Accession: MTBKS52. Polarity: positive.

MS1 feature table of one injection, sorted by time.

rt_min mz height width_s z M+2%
17.92 262.862 3.9e1 4 - -
17.92 420.784 3.5e1 4 - -
17.92 299.894 3.5e1 4 - -
17.92 508.707 2.3e1 3 - -
17.93 270.885 5.4e1 4 - -
17.93 156.968 5.0e1 12 - -
17.93 126.963 3.6e1 6 - -
17.93 125.969 3.3e1 4 - -
17.93 124.961 1.5e1 10 - -
17.94 259.891 3.8e1 4 - -
17.94 143.962 3.7e1 8 - -
17.94 408.783 3.5e1 5 - -
17.94 287.885 3.1e1 5 - -
17.94 117.934 2.6e1 9 - -
17.94 110.520 2.5e1 12 - -
17.94 117.963 1.2e1 5 - -
17.94 113.018 1.0e1 4 - -
17.95 187.959 2.3e1 7 - -
17.95 410.764 2.3e1 5 - -
17.95 148.471 1.3e1 8 - -
17.96 163.993 2.4e1 6 - -
17.96 503.747 1.7e1 4 - -
17.96 225.895 1.2e1 4 - -
17.97 183.982 2.8e1 6 - -
17.98 350.861 3.1e1 7 - -
17.98 309.837 3.0e1 6 - -
17.98 185.918 2.2e1 8 - -
17.98 387.814 1.8e1 5 - -
17.98 206.431 1.8e1 12 - -
17.98 260.879 1.5e1 6 - -
17.98 148.967 1.1e1 5 - -
17.99 385.825 5.5e1 10 - -
17.99 303.880 4.6e1 6 - -
17.99 127.457 1.8e1 11 - -
17.99 201.002 1.4e1 4 - -
18.00 146.977 1.9e1 3 - -
18.00 195.924 1.6e1 7 - -
18.00 173.951 1.4e1 7 - -
18.00 236.948 2.7e1 4 - -
18.00 136.463 1.5e1 9 - -
18.00 490.728 1.4e1 7 - -
18.00 176.976 1.1e1 3 - -
18.01 334.873 5.0e1 6 - -
18.01 140.960 1.9e1 5 - -
18.01 607.658 1.6e1 7 - -
18.01 136.459 1.1e1 18 - -
18.01 139.023 9.1e0 5 - -
18.02 133.972 2.4e1 11 - -
18.02 249.388 1.7e1 10 - -
18.02 165.992 1.1e1 6 - -
18.03 191.927 2.0e1 7 - -
18.03 125.470 1.8e1 13 - -
18.03 134.474 1.5e1 9 - -
18.03 648.602 1.5e1 2 - -
18.03 199.983 1.3e1 3 - -
18.03 327.849 1.1e1 5 - -
18.03 249.886 1.0e1 6 - -
18.04 386.828 3.2e1 5 - -
18.04 194.921 1.4e1 13 - -
18.04 131.935 1.4e1 5 - -
18.05 185.963 4.5e1 7 - -
18.05 210.925 3.2e1 9 - -
18.05 421.776 1.6e1 7 - -
18.05 213.894 1.3e1 3 - -
18.05 572.693 1.1e1 6 - -
18.05 165.448 5.0e1 12 - -
18.05 414.743 4.9e1 21 - -
18.05 153.950 1.5e1 6 - -
18.05 261.895 1.0e1 4 - -
18.06 310.849 4.7e1 17 - -
18.06 652.655 1.3e1 4 - -
18.06 144.929 1.2e1 5 - -
18.07 143.957 3.1e1 7 - -
18.07 223.910 2.3e1 8 - -
18.07 140.952 1.7e1 4 - -
18.07 103.959 1.2e1 12 - -
18.07 402.828 1.0e1 3 - -
18.08 503.760 1.9e1 7 - -
18.08 144.980 1.4e1 4 - -
18.09 117.963 1.8e1 7 - -
18.09 264.857 1.5e1 4 - -
18.09 224.905 1.2e1 4 - -
18.10 410.773 2.5e1 5 - -
18.10 415.752 1.8e1 5 - -
18.10 300.902 1.4e1 5 - -
18.11 338.839 3.9e1 4 - -
18.11 152.997 1.1e1 5 - -
18.11 262.856 2.3e1 6 - -
18.11 336.875 1.5e1 5 - -
18.11 332.875 1.0e1 4 - -
18.12 131.972 2.1e1 8 - -
18.14 144.935 1.7e1 5 - -
18.16 363.793 3.1e1 11 - -
18.16 140.965 2.1e1 6 - -
18.16 127.966 9.7e0 2 - -
18.16 408.785 3.3e1 6 - -
18.16 303.880 2.1e1 4 - -
18.16 304.895 1.6e1 6 - -
18.16 153.946 1.4e1 6 - -
18.16 203.397 1.1e1 7 - -
18.16 108.960 9.9e0 8 - -
18.16 487.696 9.1e0 3 - -
18.17 455.765 1.4e1 5 - -
18.18 310.844 4.3e1 4 - -
18.18 304.883 2.2e1 9 - -
18.18 185.964 1.5e1 4 - -
18.18 361.797 1.2e1 4 - -
18.18 525.701 1.0e1 6 - -
18.19 293.843 5.5e1 5 - -
18.19 165.450 3.3e1 8 - -
18.19 133.969 1.1e1 3 - -
18.19 218.869 1.0e1 5 - -
18.20 153.941 1.2e1 6 - -
18.20 238.945 1.0e1 6 - -
18.20 155.984 9.5e0 2 - -
18.22 115.969 3.8e1 12 - -
18.22 256.885 2.4e1 10 - -
18.22 112.961 3.2e1 10 - -
18.22 244.869 2.3e1 13 - -
18.24 247.867 1.9e1 6 - -
18.24 171.998 1.4e1 6 - -
18.24 386.826 1.3e1 5 - -
18.24 117.961 1.0e1 5 - -
18.24 241.392 9.7e0 4 - -
18.25 241.883 2.1e1 7 - -
18.26 234.948 3.4e1 3 - -
18.26 263.868 2.9e1 5 - -
18.26 140.961 1.9e1 4 - -
18.26 406.783 1.0e1 5 - -
18.27 259.888 3.0e1 11 - -
18.27 125.968 1.0e1 7 - -
18.27 139.021 9.1e0 11 - -
18.29 143.960 5.0e1 18 - -
18.30 276.895 2.0e1 7 - -
18.30 217.865 1.4e1 10 - -
18.31 195.917 1.2e1 6 - -
18.32 304.895 1.4e1 7 - -
18.32 262.854 1.3e1 6 - -
18.33 135.945 1.3e1 6 - -
18.34 159.966 3.4e1 3 - -
18.34 236.944 1.2e1 7 - -
18.34 108.962 1.1e1 8 - -
18.35 261.860 1.0e1 10 - -
18.37 115.971 2.0e1 4 - -
18.38 145.933 4.6e1 20 - -
18.40 118.942 5.1e1 8 - -
18.40 159.970 3.4e1 9 - -
18.41 262.860 1.6e1 10 - -
18.41 235.878 1.3e1 5 - -
18.42 408.790 2.2e1 7 - -
18.43 408.776 2.0e1 6 - -
18.44 263.864 2.9e1 4 - -
18.44 146.936 2.3e1 3 - -
18.44 193.923 4.2e1 13 - -
18.45 303.882 1.7e1 5 - -
18.45 236.942 1.6e1 5 - -
18.46 135.947 2.3e1 7 - -
18.46 137.964 1.1e1 5 - -
18.47 107.952 1.9e1 6 - -
18.48 334.870 1.1e1 4 - -
18.49 363.789 1.2e1 4 - -
18.50 100.936 2.2e1 6 - -
18.52 287.887 1.6e1 3 - -
18.55 258.884 4.7e1 10 - -
18.55 256.888 1.0e1 7 - -
18.55 293.843 1.1e1 5 - -
18.56 145.929 3.3e1 4 - -
18.57 310.850 1.5e1 6 - -
18.58 263.862 2.3e1 5 - -
18.59 363.779 1.3e1 4 - -
18.61 258.889 5.1e1 9 - -
18.61 157.030 1.0e1 2 - -
18.64 139.965 3.4e1 19 - -
18.65 186.961 5.2e1 11 - -
18.65 146.940 2.8e1 11 - -
18.65 111.026 1.2e1 6 - -
18.66 112.958 1.2e1 3 - -
18.66 115.966 1.2e1 6 - -
18.66 111.968 1.0e1 6 - -
18.68 107.952 2.8e1 31 - -
18.71 408.784 2.0e1 10 - -
18.71 112.960 1.5e1 4 - -
18.72 143.960 4.4e1 18 - -
18.72 193.921 3.0e1 11 - -
18.72 263.862 2.4e1 10 - -
18.73 143.963 4.5e1 4 - -
18.73 107.948 1.8e1 9 - -
18.76 100.933 2.9e1 24 - -
18.76 114.966 1.8e1 3 - -
18.76 246.864 2.3e1 11 - -
18.76 408.779 1.6e1 4 - -
18.79 145.932 4.9e1 12 - -
18.79 235.871 1.5e1 6 - -
18.79 111.972 1.3e1 4 - -
18.79 154.966 9.8e0 6 - -
18.80 186.958 2.7e1 13 - -
18.80 111.029 1.1e1 7 - -
18.80 140.969 9.3e0 5 - -
18.81 408.794 1.4e1 3 - -
18.82 258.885 3.5e1 18 - -
18.82 114.968 1.5e1 4 - -
18.83 146.941 2.6e1 9 - -
18.86 142.960 2.2e1 8 - -
18.87 146.937 3.1e1 17 - -
18.87 114.964 1.7e1 10 - -
18.87 159.968 1.5e1 7 - -
18.87 363.799 1.1e1 4 - -
18.87 263.867 1.8e1 4 - -
18.89 100.932 2.6e1 6 - -
18.89 275.888 1.2e1 3 - -
18.91 193.925 2.2e1 7 - -
18.93 275.881 1.0e1 4 - -
18.97 117.936 5.0e1 50 - -
19.01 146.941 2.8e1 3 - -
19.03 100.932 2.3e1 5 - -
19.04 263.865 1.9e1 4 - -
19.05 130.969 4.2e1 15 - -
19.07 193.927 1.4e1 4 - -
19.10 408.777 1.2e1 5 - -
19.11 241.898 1.1e1 6 - -
19.13 193.921 1.1e1 5 - -
19.14 408.784 1.0e1 4 - -
19.15 145.935 4.2e1 4 - -
19.16 100.935 1.8e1 14 - -
19.17 263.869 1.6e1 11 - -
19.18 146.937 2.7e1 4 - -
19.19 186.958 2.4e1 3 - -
19.20 139.964 1.6e1 7 - -
19.23 111.030 9.1e0 3 - -
19.26 163.944 1.5e1 6 - -
19.26 186.958 2.4e1 12 - -
19.28 195.911 1.0e1 11 - -
19.31 142.963 1.9e1 13 - -
19.33 146.943 2.6e1 10 - -
19.35 149.955 1.2e1 4 - -
19.41 112.958 1.0e1 3 - -
19.42 145.934 5.4e1 3 - -
19.43 262.858 1.1e1 5 - -
